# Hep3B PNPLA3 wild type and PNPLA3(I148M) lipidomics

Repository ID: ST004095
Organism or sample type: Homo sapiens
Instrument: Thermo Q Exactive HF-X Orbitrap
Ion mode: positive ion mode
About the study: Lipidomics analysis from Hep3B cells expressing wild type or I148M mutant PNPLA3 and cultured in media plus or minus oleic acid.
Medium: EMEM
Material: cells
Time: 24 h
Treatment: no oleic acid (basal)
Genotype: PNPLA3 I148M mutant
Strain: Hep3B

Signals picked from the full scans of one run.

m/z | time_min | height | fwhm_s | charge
872.7693 | 19.92 | 1.9e8 | 15 | 1
948.8012 | 19.92 | 1.3e8 | 5 | 1
972.8009 | 19.92 | 1.6e7 | 4 | 1
860.7699 | 19.93 | 1.0e8 | 12 | 1
839.7099 | 19.93 | 1.0e7 | 11 | 1
834.7543 | 19.95 | 2.9e8 | 7 | 1
927.7409 | 19.95 | 1.3e7 | 6 | 1
922.7857 | 19.96 | 5.2e8 | 5 | 1
808.7386 | 19.96 | 2.7e8 | 6 | 1
813.6935 | 19.96 | 9.5e6 | 9 | 1
535.4718 | 19.96 | 9.5e6 | 8 | 1
563.5031 | 19.96 | 9.4e6 | 6 | 1
896.7700 | 19.99 | 6.3e8 | 5 | 1
782.7230 | 19.99 | 8.8e7 | 5 | 1
901.7254 | 19.99 | 2.0e7 | 5 | 1
551.5033 | 19.99 | 1.2e7 | 5 | 1
917.6987 | 19.99 | 7.6e6 | 5 | 1
952.7940 | 19.99 | 7.4e6 | 4 | 1
974.8167 | 20.02 | 2.6e7 | 5 | 1
1000.8324 | 20.02 | 1.3e7 | 6 | 1
936.8010 | 20.02 | 8.6e6 | 9 | 1
886.7853 | 20.04 | 3.0e7 | 12 | 1
820.7385 | 20.05 | 4.4e7 | 5 | -
950.8164 | 20.07 | 8.5e7 | 9 | 1
929.7562 | 20.10 | 1.6e7 | 6 | 1
924.8011 | 20.13 | 3.4e8 | 8 | 1
903.7409 | 20.13 | 2.4e7 | 5 | 1
912.7998 | 20.13 | 1.1e7 | 6 | 1
919.7150 | 20.13 | 8.2e6 | 4 | 1
954.8102 | 20.13 | 7.9e6 | 5 | 1
898.7856 | 20.14 | 5.4e8 | 6 | 1
976.8316 | 20.14 | 1.8e7 | 4 | 1
872.7698 | 20.16 | 2.9e8 | 5 | 1
1755.5372 | 20.16 | 8.3e6 | 5 | 1
879.7398 | 20.16 | 8.2e6 | 5 | 1
877.7947 | 20.17 | 2.4e7 | 5 | -
1729.5232 | 20.17 | 1.2e7 | 5 | 1
829.7977 | 20.18 | 4.4e8 | 5 | 1
1705.5197 | 20.18 | 3.0e7 | 5 | 1
828.7912 | 20.18 | 2.6e7 | 5 | -
603.5340 | 20.18 | 2.1e7 | 5 | 1
1686.5547 | 20.18 | 1.4e7 | 4 | 1
1641.5662 | 20.18 | 8.2e6 | 4 | 1
575.5030 | 20.20 | 4.1e7 | 14 | 1
1660.5380 | 20.20 | 3.5e7 | 5 | 1
570.5467 | 20.20 | 3.2e7 | 5 | 1
848.7695 | 20.22 | 1.3e9 | 8 | 1
577.5186 | 20.22 | 6.3e7 | 6 | 1
1679.5059 | 20.22 | 5.7e7 | 6 | 1
1634.5238 | 20.22 | 2.4e7 | 5 | 1
1653.4904 | 20.23 | 1.1e8 | 6 | 1
822.7540 | 20.25 | 1.7e9 | 6 | 1
1627.4747 | 20.25 | 1.2e8 | 5 | 1
549.4873 | 20.25 | 1.1e8 | 7 | 1
827.7095 | 20.25 | 1.5e7 | 10 | 1
1601.4593 | 20.26 | 8.7e7 | 5 | 1
523.4717 | 20.26 | 8.1e7 | 6 | 1
796.7384 | 20.28 | 8.0e8 | 5 | 1
551.5032 | 20.28 | 6.6e7 | 5 | 1
1575.4437 | 20.28 | 3.1e7 | 5 | 1
801.6939 | 20.28 | 9.1e6 | 6 | 1
950.8163 | 20.29 | 3.8e7 | 5 | 1
601.5185 | 20.29 | 1.4e7 | 6 | 1
874.7855 | 20.31 | 6.1e8 | 7 | 1
1731.5365 | 20.31 | 8.7e6 | 9 | 1
924.8009 | 20.32 | 7.4e7 | 5 | 1
938.8164 | 20.35 | 2.4e7 | 8 | 1
853.7255 | 20.35 | 1.8e7 | 6 | 1
904.7955 | 20.35 | 8.8e6 | 7 | 1
898.7853 | 20.37 | 6.6e7 | 5 | 1
900.8008 | 20.40 | 3.3e8 | 6 | 1
810.7541 | 20.40 | 6.3e7 | 6 | 1
905.7562 | 20.40 | 1.2e7 | 6 | 1
879.7408 | 20.41 | 1.2e7 | 11 | 1
912.8008 | 20.43 | 2.8e7 | 8 | 1
681.6502 | 20.43 | 1.5e7 | 296 | -
686.6269 | 20.43 | 8.9e6 | 27 | -
893.7568 | 20.43 | 7.3e6 | 5 | 1
888.8009 | 20.44 | 2.3e8 | 5 | 1
886.7854 | 20.44 | 1.8e7 | 5 | 1
976.8324 | 20.44 | 1.6e7 | 6 | 1
1719.5388 | 20.44 | 8.0e6 | 5 | 1
867.7406 | 20.46 | 2.0e7 | 6 | 1
589.5187 | 20.46 | 1.8e7 | 5 | 1
1707.5375 | 20.46 | 1.5e7 | 5 | 1
918.8108 | 20.46 | 9.2e6 | 6 | 1
1734.5554 | 20.46 | 7.3e6 | 5 | 1
862.7856 | 20.47 | 8.1e8 | 5 | 1
950.8166 | 20.49 | 6.4e7 | 6 | 1
563.5030 | 20.49 | 3.9e7 | 6 | 1
1681.5225 | 20.49 | 2.4e7 | 4 | 1
836.7699 | 20.50 | 8.2e8 | 5 | 1
1655.5065 | 20.50 | 2.4e7 | 3 | 1
841.7252 | 20.50 | 2.0e7 | 6 | 1
892.7951 | 20.50 | 1.1e7 | 6 | 1
537.4874 | 20.52 | 2.1e7 | 5 | 1
1629.4906 | 20.52 | 1.1e7 | 3 | 1
810.7542 | 20.53 | 3.1e8 | 5 | 1
924.8010 | 20.53 | 1.4e8 | 4 | 1
815.7093 | 20.53 | 9.9e6 | 5 | 1
1002.8483 | 20.54 | 1.2e7 | 4 | 1
978.8479 | 20.56 | 1.2e8 | 5 | 1
1008.8563 | 20.57 | 7.3e6 | 5 | 1
952.8326 | 20.59 | 5.0e8 | 5 | 1
957.7873 | 20.59 | 2.0e7 | 5 | 1
931.7723 | 20.60 | 1.8e7 | 5 | 1
822.7542 | 20.60 | 8.1e6 | 5 | 1
926.8170 | 20.62 | 4.4e8 | 5 | 1
940.8312 | 20.62 | 9.2e6 | 7 | 1
369.3514 | 20.63 | 5.1e7 | 4 | 1
714.6180 | 20.63 | 4.3e7 | 4 | 1
914.8169 | 20.63 | 2.5e7 | 12 | 1
1411.2022 | 20.63 | 1.1e7 | 4 | 1
824.7697 | 20.65 | 3.6e7 | 4 | 1
907.7716 | 20.65 | 1.8e7 | 4 | 1
958.8411 | 20.65 | 7.1e6 | 4 | 1
902.8167 | 20.66 | 9.3e8 | 4 | 1
1787.5968 | 20.66 | 1.9e7 | 4 | 1
1785.5848 | 20.66 | 8.1e6 | 4 | 1
1761.5841 | 20.68 | 5.7e7 | 4 | 1
881.7562 | 20.68 | 2.2e7 | 5 | 1
932.8258 | 20.68 | 1.2e7 | 5 | 1
876.8010 | 20.69 | 2.5e9 | 5 | 1
1735.5690 | 20.69 | 1.6e8 | 4 | 1
900.8009 | 20.69 | 7.4e7 | 4 | 1
603.5342 | 20.69 | 7.2e7 | 6 | 1
1759.5714 | 20.69 | 7.7e6 | 4 | 1
1709.5534 | 20.72 | 1.7e8 | 4 | 1
1683.5375 | 20.74 | 2.4e8 | 4 | 1
577.5185 | 20.74 | 2.1e8 | 6 | 1
850.7853 | 20.75 | 2.8e9 | 6 | 1
855.7407 | 20.75 | 1.9e7 | 9 | 1
843.5721 | 20.75 | 9.1e6 | 5 | -
858.0910 | 20.75 | 8.8e6 | 5 | -
1689.4938 | 20.75 | 8.7e6 | 5 | 1
906.8108 | 20.75 | 8.4e6 | 10 | 1
1657.5218 | 20.77 | 1.7e8 | 4 | 1
824.7699 | 20.78 | 1.9e9 | 6 | 1
551.5030 | 20.78 | 2.3e8 | 6 | 1
1631.5067 | 20.78 | 1.3e8 | 4 | 1
549.4873 | 20.78 | 1.0e7 | 6 | 1
579.5347 | 20.80 | 2.0e7 | 5 | 1
523.4718 | 20.80 | 1.0e7 | 5 | 1
1662.4703 | 20.80 | 7.7e6 | 4 | 1
1636.4531 | 20.80 | 7.2e6 | 4 | 1
829.7252 | 20.81 | 2.5e7 | 7 | 1
880.7949 | 20.81 | 1.2e7 | 5 | 1
902.8168 | 20.82 | 2.3e8 | 6 | 1
952.8323 | 20.82 | 1.7e7 | 5 | 1
966.8482 | 20.82 | 9.3e6 | 5 | 1
881.7567 | 20.86 | 1.3e7 | 5 | 1
940.8319 | 20.87 | 1.6e7 | 5 | 1
926.8167 | 20.87 | 1.2e7 | 5 | 1
838.7857 | 20.90 | 1.3e8 | 4 | 1
928.8324 | 20.90 | 1.2e8 | 7 | 1
916.8326 | 20.90 | 1.2e8 | 5 | 1
954.8482 | 20.90 | 8.0e7 | 5 | 1
369.3514 | 20.90 | 2.3e7 | 5 | 1
690.6185 | 20.90 | 1.1e7 | 4 | 1
1364.2065 | 20.90 | 7.3e6 | 4 | 1
890.8170 | 20.93 | 5.3e8 | 6 | 1
895.7724 | 20.93 | 2.0e7 | 5 | 1
946.8413 | 20.93 | 7.7e6 | 5 | 1
914.8169 | 20.94 | 9.3e6 | 4 | 1
591.5344 | 20.96 | 2.3e7 | 6 | 1
1737.5853 | 20.96 | 1.2e7 | 4 | 1
864.8013 | 20.97 | 7.4e8 | 5 | 1
869.7564 | 20.97 | 3.0e7 | 5 | 1
1711.5697 | 20.97 | 1.6e7 | 4 | 1
920.8262 | 20.97 | 1.3e7 | 5 | 1
885.7309 | 20.97 | 7.8e6 | 6 | 1
565.5187 | 21.00 | 2.2e7 | 5 | 1
1006.8793 | 21.00 | 1.6e7 | 10 | 1
1685.5536 | 21.00 | 1.0e7 | 4 | 1
838.7857 | 21.02 | 3.9e8 | 5 | 1
843.7409 | 21.03 | 2.0e7 | 5 | 1
952.8325 | 21.03 | 1.8e7 | 5 | 1
894.8106 | 21.03 | 9.5e6 | 5 | 1
980.8639 | 21.05 | 9.3e7 | 6 | 1
369.3514 | 21.08 | 1.5e7 | 4 | 1
942.8476 | 21.08 | 9.4e6 | 14 | 1
742.6493 | 21.08 | 8.9e6 | 4 | 1
959.8031 | 21.08 | 7.8e6 | 4 | 1
954.8481 | 21.09 | 1.3e8 | 5 | 1
930.8480 | 21.11 | 4.2e8 | 4 | 1
935.8031 | 21.11 | 1.7e7 | 4 | 1
986.8736 | 21.11 | 7.6e6 | 4 | 1
909.7882 | 21.14 | 3.0e7 | 6 | 1
631.5654 | 21.14 | 1.9e7 | 5 | 1
960.8573 | 21.14 | 1.6e7 | 5 | 1
1817.6473 | 21.14 | 1.6e7 | 4 | 1
904.8326 | 21.15 | 1.4e9 | 5 | 1
1791.6322 | 21.15 | 4.8e7 | 3 | 1
928.8321 | 21.17 | 3.1e7 | 5 | 1
603.5345 | 21.17 | 1.1e7 | 7 | 1
1765.6166 | 21.18 | 5.3e7 | 4 | 1
878.8170 | 21.19 | 2.0e9 | 6 | 1
1739.6011 | 21.19 | 9.0e7 | 4 | 1
605.5500 | 21.19 | 6.6e7 | 7 | 1
934.8430 | 21.19 | 1.0e7 | 6 | 1
577.5188 | 21.21 | 4.2e7 | 7 | 1
883.7721 | 21.21 | 2.8e7 | 6 | 1
1501.3850 | 21.21 | 7.1e6 | 8 | 1
899.7452 | 21.21 | 7.1e6 | 6 | 1
579.5344 | 21.24 | 1.0e8 | 6 | 1
1713.5852 | 21.24 | 7.3e7 | 4 | 1
852.8014 | 21.25 | 1.6e9 | 5 | 1
1687.5696 | 21.25 | 6.4e7 | 4 | 1
551.5031 | 21.25 | 5.3e7 | 5 | 1
908.8254 | 21.25 | 1.2e7 | 5 | 1
857.7564 | 21.27 | 3.1e7 | 5 | 1
873.7303 | 21.27 | 8.2e6 | 5 | 1
369.3514 | 21.30 | 2.0e8 | 5 | 1
666.6189 | 21.30 | 2.3e7 | 5 | 1
1263.1715 | 21.30 | 1.3e7 | 5 | 1
1211.1402 | 21.31 | 2.3e7 | 5 | 1
1807.6940 | 21.31 | 1.2e7 | 4 | 1
692.6338 | 21.33 | 1.6e7 | 4 | 1
944.8638 | 21.34 | 2.7e7 | 5 | 1
983.8784 | 21.34 | 2.1e7 | 22 | -
982.8793 | 21.34 | 1.8e7 | 8 | -
866.8170 | 21.36 | 5.6e7 | 4 | 1
918.8485 | 21.37 | 1.5e8 | 5 | 1
956.8639 | 21.37 | 3.0e7 | 8 | 1
718.6488 | 21.37 | 1.2e7 | 6 | 1
923.8037 | 21.37 | 9.4e6 | 5 | 1
1006.8797 | 21.39 | 8.4e6 | 5 | 1
892.8330 | 21.42 | 2.3e8 | 5 | 1
897.7880 | 21.42 | 1.6e7 | 5 | 1
1008.8946 | 21.45 | 1.2e7 | 11 | 1
866.8172 | 21.46 | 1.5e8 | 5 | 1
871.7725 | 21.46 | 1.0e7 | 4 | 1
1291.2034 | 21.49 | 9.5e6 | 5 | 1
1381.2504 | 21.51 | 1.1e7 | 4 | 1
744.6651 | 21.52 | 1.8e8 | 5 | 1
369.3514 | 21.52 | 1.4e8 | 5 | 1
1471.2965 | 21.52 | 3.3e7 | 5 | 1
749.6204 | 21.52 | 8.9e6 | 5 | 1
958.8793 | 21.54 | 1.1e8 | 6 | 1
932.8638 | 21.57 | 4.6e8 | 6 | 1
937.8192 | 21.57 | 2.1e7 | 5 | 1
685.6241 | 21.57 | 1.8e7 | 255 | -
988.8894 | 21.57 | 8.8e6 | 4 | 1
770.6806 | 21.58 | 1.2e7 | 4 | 1
633.5812 | 21.60 | 9.8e6 | 7 | 1
984.8872 | 21.61 | 1.4e7 | 16 | 1
956.8638 | 21.61 | 7.8e6 | 5 | 1
906.8484 | 21.63 | 6.8e8 | 6 | 1
911.8033 | 21.63 | 3.1e7 | 5 | 1
962.8733 | 21.63 | 1.4e7 | 5 | 1
605.5499 | 21.63 | 1.0e7 | 6 | 1
1795.6635 | 21.64 | 1.3e7 | 4 | 1
701.6187 | 21.66 | 3.9e7 | 61 | 1
1769.6471 | 21.66 | 1.2e7 | 4 | 1
880.8328 | 21.67 | 6.1e8 | 5 | 1
885.7880 | 21.67 | 2.4e7 | 5 | 1
579.5345 | 21.67 | 2.3e7 | 5 | 1
607.5658 | 21.67 | 1.8e7 | 5 | 1
936.8583 | 21.67 | 1.2e7 | 4 | 1
1743.6319 | 21.67 | 9.5e6 | 4 | 1
1538.4771 | 21.70 | 7.4e6 | 4 | 1
1333.3218 | 21.72 | 1.5e8 | 5 | 1
1332.3159 | 21.72 | 1.7e7 | 5 | -
1990.9695 | 21.72 | 9.6e6 | 4 | 1
675.6776 | 21.73 | 8.5e7 | 5 | 1
1983.9253 | 21.73 | 2.3e7 | 4 | 1
1026.9955 | 21.73 | 1.3e7 | 5 | 1
369.3514 | 21.75 | 1.0e9 | 6 | 1
1326.2782 | 21.75 | 2.2e8 | 5 | 1
1976.8813 | 21.75 | 2.9e7 | 4 | 1
1325.2720 | 21.75 | 1.5e7 | 4 | -
1309.2509 | 21.75 | 7.4e6 | 4 | 1
668.6339 | 21.76 | 1.2e8 | 5 | 1
1019.9516 | 21.76 | 1.9e7 | 5 | 1
243.2107 | 21.76 | 1.1e7 | 6 | 1
257.2263 | 21.76 | 1.0e7 | 6 | 1
215.1794 | 21.76 | 8.1e6 | 6 | 1
287.2731 | 21.76 | 7.2e6 | 6 | 1
1319.2349 | 21.78 | 2.1e8 | 4 | 1
1969.8355 | 21.78 | 3.1e7 | 4 | 1
946.8793 | 21.79 | 2.0e7 | 6 | 1
1346.2533 | 21.79 | 8.0e6 | 4 | 1
694.6495 | 21.81 | 8.4e6 | 5 | 1
1293.2191 | 21.82 | 3.9e7 | 4 | 1
920.8639 | 21.82 | 2.8e7 | 5 | 1
1943.8202 | 21.82 | 7.1e6 | 4 | 1
1917.8049 | 21.83 | 1.3e7 | 4 | 1
720.6650 | 21.83 | 7.7e6 | 5 | 1
1267.2031 | 21.86 | 1.7e8 | 4 | 1
1891.7886 | 21.86 | 8.4e7 | 4 | 1
642.6181 | 21.86 | 3.0e7 | 5 | 1
1250.1763 | 21.86 | 2.2e7 | 4 | 1
1307.2341 | 21.86 | 7.7e6 | 7 | 1
383.3670 | 21.88 | 1.2e7 | 11 | 1
746.6818 | 21.89 | 5.3e7 | 5 | 1
894.8481 | 21.89 | 1.4e7 | 5 | 1
1371.2659 | 21.89 | 1.3e7 | 4 | 1
986.9112 | 21.94 | 9.1e7 | 5 | 1
1010.9103 | 21.94 | 7.3e6 | 10 | 1
960.8957 | 21.95 | 2.8e8 | 5 | 1
965.8511 | 21.95 | 1.4e7 | 5 | 1
934.8799 | 22.00 | 2.0e8 | 9 | 1
939.8352 | 22.00 | 1.0e7 | 9 | 1
682.6537 | 22.00 | 8.7e6 | 191 | 1
772.6964 | 22.03 | 2.9e7 | 4 | 1
984.8804 | 22.03 | 8.9e6 | 20 | 1
798.7123 | 22.06 | 9.5e6 | 5 | 1
908.8642 | 22.08 | 1.3e8 | 5 | 1
1000.9277 | 22.11 | 9.7e6 | 5 | 1
974.9114 | 22.14 | 2.8e7 | 6 | 1
948.8957 | 22.19 | 2.1e7 | 10 | 1
369.3515 | 22.25 | 1.1e8 | 5 | 1
1375.2975 | 22.25 | 4.3e7 | 5 | 1
696.6653 | 22.25 | 2.0e7 | 5 | 1
1014.9424 | 22.31 | 3.3e7 | 5 | 1
922.8797 | 22.31 | 1.2e7 | 5 | 1
988.9267 | 22.34 | 1.1e8 | 9 | 1
774.7119 | 22.37 | 1.2e7 | 5 | 1
369.3514 | 22.38 | 1.9e8 | 4 | 1
1323.2656 | 22.38 | 5.7e7 | 4 | 1
1975.8823 | 22.38 | 1.6e7 | 4 | 1
670.6496 | 22.38 | 1.1e7 | 4 | 1
745.6565 | 22.40 | 7.5e6 | 205 | 1
962.9109 | 22.46 | 1.7e8 | 5 | 1
967.8672 | 22.46 | 1.1e7 | 6 | 1
850.7850 | 22.47 | 1.7e7 | 4 | 1
876.8008 | 22.47 | 1.7e7 | 4 | 1
902.8164 | 22.47 | 9.2e6 | 4 | 1
824.7693 | 22.47 | 7.7e6 | 4 | 1
848.7696 | 22.47 | 7.7e6 | 5 | 1
822.7538 | 22.47 | 7.5e6 | 6 | 1
936.8955 | 22.50 | 1.1e8 | 5 | 1
941.8506 | 22.50 | 7.6e6 | 5 | 1
976.9273 | 22.67 | 1.4e7 | 6 | 1
950.9113 | 22.75 | 1.0e7 | 6 | 1
369.3516 | 22.76 | 2.6e7 | 6 | 1
1431.3598 | 22.76 | 1.1e7 | 5 | 1
1016.9584 | 22.87 | 1.6e7 | 13 | 1
990.9429 | 22.92 | 5.5e7 | 6 | 1
369.3516 | 22.95 | 8.8e6 | 6 | 1
964.9271 | 22.98 | 4.8e7 | 6 | 1
369.3514 | 23.35 | 4.2e7 | 5 | 1
1487.4220 | 23.35 | 2.3e7 | 5 | 1
752.7276 | 23.35 | 1.2e7 | 5 | 1
992.9577 | 23.51 | 7.6e6 | 6 | 1
369.3515 | 24.02 | 9.0e6 | 6 | 1
369.3515 | 24.33 | 7.3e6 | 6 | 1
